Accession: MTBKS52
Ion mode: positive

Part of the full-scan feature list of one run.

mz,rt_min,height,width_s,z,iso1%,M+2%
203.138,2.28,4.3e1,3,-,-,-
130.966,2.28,4.1e1,28,-,-,-
358.207,2.28,1.4e1,3,-,-,-
323.567,2.29,6.1e0,3,-,-,-
156.966,2.29,6.1e0,8,-,-,-
239.105,2.30,1.4e1,5,-,-,-
102.017,2.30,9.1e0,6,-,-,-
139.989,2.30,6.1e0,4,-,-,-
109.026,2.31,7.1e0,2,-,-,-
102.091,2.33,1.2e1,11,-,-,-
145.929,2.33,1.2e1,7,-,-,-
143.957,2.33,1.1e1,9,-,-,-
110.019,2.33,6.1e0,8,-,-,-
113.966,2.34,4.8e1,5,-,-,-
158.003,2.34,2.8e1,10,-,-,-
215.139,2.37,1.7e1,4,-,-,-
112.011,2.38,7.1e0,6,-,-,-
127.070,2.38,6.1e0,4,-,-,-
100.509,2.38,8.1e0,3,-,-,-
143.034,2.38,7.1e0,5,-,-,-
115.967,2.39,1.1e1,11,-,-,-
185.988,2.39,7.1e0,5,-,-,-
110.016,2.41,6.1e0,4,-,-,-
179.052,2.43,1.2e1,5,-,-,-
376.186,2.44,1.1e1,4,-,-,-
143.961,2.44,8.1e0,6,-,-,-
120.082,2.44,7.1e0,5,-,-,-
154.992,2.45,8.1e0,4,-,-,-
102.099,2.45,7.1e0,5,-,-,-
112.962,2.46,1.9e1,8,-,-,-
100.509,2.48,1.0e1,5,-,-,-
248.133,2.48,6.1e0,4,-,-,-
128.950,2.49,3.8e1,16,-,-,-
110.013,2.51,8.1e0,3,-,-,-
130.008,2.52,9.1e0,3,-,-,-
247.967,2.53,2.1e1,3,-,-,-
130.969,2.54,4.1e1,6,-,-,-
117.937,2.54,7.1e0,4,-,-,-
149.060,2.56,4.3e1,2,-,-,-
103.053,2.56,3.9e1,3,-,-,-
